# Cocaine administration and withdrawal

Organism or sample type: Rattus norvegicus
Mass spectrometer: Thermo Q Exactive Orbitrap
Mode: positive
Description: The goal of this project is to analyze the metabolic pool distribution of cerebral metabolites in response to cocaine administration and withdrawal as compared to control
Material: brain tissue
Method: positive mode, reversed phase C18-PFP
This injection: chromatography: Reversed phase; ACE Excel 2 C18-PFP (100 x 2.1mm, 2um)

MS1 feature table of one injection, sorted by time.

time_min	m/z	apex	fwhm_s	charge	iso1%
3.16	720.1	2.4e5	2	-	-
3.17	520.3	3.4e5	2	1	23
3.18	902.1	4.1e5	3	-	-
3.19	721.9	4.9e5	3	1	10
3.19	601.7	1.8e5	3	1	21
3.19	785.4	1.3e5	2	1	44
3.21	719.1	3.2e5	3	-	-
3.21	599.4	1.3e5	3	-	-
3.22	898.5	2.9e5	2	1	17
3.23	223.0	2.1e5	2	1	22
3.23	206.1	1.6e5	2	1	24
3.24	994.8	1.7e5	3	1	15
3.24	95.9	1.9e5	5	-	-
3.24	994.4	1.4e5	2	1	57
3.26	192.1	1.6e5	2	1	22
3.27	564.3	2.5e5	2	1	29
3.27	740.9	1.4e5	3	1	46
3.27	741.6	1.2e5	3	-	-
3.31	151.2	1.5e6	3	1	18
3.31	753.0	1.4e5	5	1	33
3.31	150.2	1.7e5	4	-	-
3.31	782.5	1.3e5	2	1	34
3.32	846.7	2.4e5	3	1	13
3.33	846.3	1.3e5	5	-	-
3.36	608.3	2.2e5	2	1	32
3.37	817.2	1.9e5	3	1	41
3.40	204.1	4.5e5	2	1	17
3.40	696.9	1.6e5	4	-	-
3.41	475.4	1.4e5	2	1	29
3.41	871.4	9.4e5	3	-	-
3.41	697.4	6.4e5	2	-	-
3.41	470.0	4.3e5	2	1	26
3.41	453.4	2.9e5	2	1	34
3.42	870.7	5.1e5	3	-	-
3.43	732.7	2.9e5	2	1	13
3.43	130.2	1.4e5	2	-	-
3.43	732.4	4.8e5	3	1	8
3.45	199.0	2.4e6	3	1	15
3.45	378.8	3.4e5	2	1	28
3.45	884.4	1.8e5	3	-	-
3.45	376.7	1.6e5	3	-	-
3.45	597.9	1.5e5	3	1	55
3.45	652.3	1.4e5	2	1	36
3.45	198.0	8.0e6	3	-	-
3.45	181.2	8.0e6	3	-	-
3.45	182.2	2.2e6	3	1	15
3.45	360.7	9.4e5	2	-	-
3.45	377.6	6.3e5	3	-	-
3.45	203.1	6.3e5	3	-	-
3.45	361.8	4.3e5	3	1	28
3.45	737.4	3.5e5	3	1	50
3.45	596.9	2.4e5	3	-	-
3.45	766.7	2.1e5	3	-	-
3.45	359.6	1.7e5	2	-	-
3.45	383.9	1.5e5	3	1	29
3.45	708.6	1.3e5	4	1	28
3.46	180.2	1.1e6	3	-	-
3.46	135.2	3.3e5	4	-	-
3.46	849.9	3.0e5	4	1	15
3.46	594.9	2.9e5	3	-	-
3.46	767.5	2.6e5	2	-	-
3.46	382.9	2.3e5	2	-	-
3.46	596.0	2.2e5	3	-	-
3.46	708.5	1.8e5	3	1	20
3.46	448.8	1.5e5	3	-	-
3.47	593.9	2.1e5	3	-	-
3.47	196.4	1.4e5	2	-	-
3.52	357.1	2.0e5	2	-	-
3.52	389.3	1.3e5	2	-	-
3.55	96.0	2.6e5	5	-	-
3.55	764.2	1.8e5	2	-	-
3.56	764.7	3.6e5	2	-	-
3.56	204.2	1.3e5	3	-	-
3.57	807.1	1.6e5	3	-	-
3.59	379.3	2.1e5	2	-	-
3.65	401.3	2.9e5	2	1	8
3.65	280.3	1.7e5	2	1	23
3.67	901.8	2.0e5	3	1	26
3.69	150.2	5.4e6	3	-	-
3.69	151.2	1.3e6	2	1	12
3.69	299.0	6.6e5	2	-	-
3.69	300.0	2.9e5	2	1	28
3.69	298.2	1.8e5	2	-	-
3.70	167.0	7.1e5	2	-	-
3.70	181.9	5.8e5	3	-	-
3.70	149.2	3.5e5	3	-	-
3.70	172.2	1.8e5	3	-	-
3.70	183.0	1.6e5	3	-	-
3.70	297.9	1.5e5	4	-	-
3.70	166.4	1.5e5	4	-	-
3.71	423.3	2.2e5	2	-	-
3.73	180.2	5.9e5	3	-	-
3.73	163.2	2.2e5	3	-	-
3.76	849.1	4.2e5	2	-	-
3.76	445.3	2.2e5	2	1	39
3.78	171.2	2.0e6	3	1	12
3.78	243.1	3.5e5	2	1	17
3.78	341.0	2.0e5	2	1	23
3.80	467.5	2.5e5	3	1	14
3.85	303.2	1.3e5	3	1	28
3.85	319.0	6.6e5	3	-	-
3.85	602.9	4.8e5	2	-	-
3.85	301.2	4.8e5	3	-	-
3.85	603.9	4.5e5	2	1	44
3.85	320.0	3.5e5	3	1	28
3.85	302.1	3.4e5	3	-	-
3.85	318.2	2.2e5	3	-	-
3.86	489.4	3.1e5	2	1	22
3.86	300.3	1.4e5	3	-	-
3.90	511.5	2.7e5	2	1	12
3.90	147.1	1.4e5	7	-	-
3.91	96.8	2.3e6	131	-	-
3.91	212.0	2.1e5	2	-	-
3.94	220.1	1.6e5	2	-	-
3.94	533.3	2.0e5	2	1	47
3.97	96.0	4.0e5	8	-	-
3.98	366.3	7.9e5	2	1	25
3.98	555.4	2.2e5	2	-	-
3.99	102.2	3.5e5	114	-	-
4.01	577.4	1.8e5	2	1	30
4.02	957.6	2.4e5	3	-	-
4.03	957.3	1.6e5	3	-	-
4.06	599.4	1.5e5	2	-	-
4.07	195.9	3.0e5	38	-	-
4.08	139.2	3.2e5	3	1	11
4.08	213.0	1.6e5	3	1	20
4.08	212.1	4.5e5	2	-	-
4.08	195.2	2.3e5	3	-	-
4.08	621.5	1.7e5	2	-	-
4.10	846.4	3.2e5	3	-	-
4.10	840.6	1.8e5	3	-	-
4.11	908.7	3.1e5	3	1	28
4.11	841.4	2.5e5	1	-	-
4.11	643.6	1.9e5	1	-	-
4.11	435.1	1.3e5	2	-	-
4.14	665.6	1.2e5	2	-	-
4.16	942.6	2.0e5	2	1	18
4.16	811.0	1.5e5	2	1	56
4.17	806.0	1.5e5	2	-	-
4.17	464.5	1.4e5	2	-	-
4.19	869.8	1.9e5	3	-	-
4.20	864.6	2.2e5	2	1	46
4.21	932.5	5.8e5	3	-	-
4.21	95.5	1.6e5	13	-	-
4.21	937.9	1.2e5	3	-	-
4.21	933.0	4.9e5	3	1	14
4.22	493.8	2.2e5	2	-	-
4.22	999.5	1.9e5	2	-	-
4.25	917.1	2.6e5	2	-	-
4.25	508.7	1.7e5	3	-	-
4.26	916.7	1.3e5	3	-	-
4.27	966.8	2.7e5	2	1	9
4.27	523.2	1.7e5	2	-	-
4.27	198.1	1.7e5	3	-	-
4.28	972.0	2.3e5	2	1	13
4.28	979.2	1.3e5	2	1	64
4.29	537.9	2.2e5	2	-	-
4.33	865.5	2.2e5	2	1	21
4.34	567.3	2.2e5	2	-	-
4.34	186.1	1.6e5	68	-	-
4.36	909.3	1.3e5	3	1	26
4.36	976.6	1.3e5	3	-	-
4.37	920.3	2.7e5	3	-	-
4.37	596.6	1.4e5	3	-	-
4.37	922.1	1.3e5	3	1	67
4.37	987.8	1.3e5	4	-	-
4.38	914.4	2.2e5	2	1	72
4.39	611.2	1.2e5	2	1	32
4.46	242.0	1.6e6	2	1	15
4.46	465.4	1.2e5	2	1	36
4.47	225.2	8.0e5	2	-	-
4.47	256.2	1.8e5	3	-	-
4.48	227.1	2.9e5	3	1	21
4.49	226.1	8.1e5	2	-	-
4.49	199.1	3.2e5	3	1	19
4.49	209.2	2.9e5	2	-	-
4.69	256.0	3.7e5	2	1	16
4.69	239.2	1.7e5	2	1	23
4.71	158.2	4.6e5	2	1	11
4.74	396.1	1.4e5	2	1	23
4.75	95.5	1.9e5	11	-	-
4.77	279.2	2.1e5	2	1	23
4.77	244.2	1.3e5	2	1	22
4.80	951.1	1.3e5	4	-	-
4.82	925.8	2.2e5	3	-	-
4.82	902.1	1.4e5	3	-	-
4.82	958.9	1.3e5	2	-	-
4.83	980.8	1.6e5	2	-	-
4.83	915.9	1.2e5	2	1	74
4.84	946.4	1.7e5	3	1	36
4.84	225.3	3.9e5	2	1	19
4.86	908.1	1.4e5	5	-	-
4.86	878.6	1.4e5	2	1	22
4.90	374.8	1.4e5	2	-	-
4.90	405.5	1.3e5	2	1	24
4.94	209.2	5.0e5	2	1	15
4.94	95.7	2.9e5	3	-	-
4.97	468.1	2.7e5	2	1	26
5.04	330.0	1.7e5	3	1	24
5.05	306.2	5.6e6	2	1	18
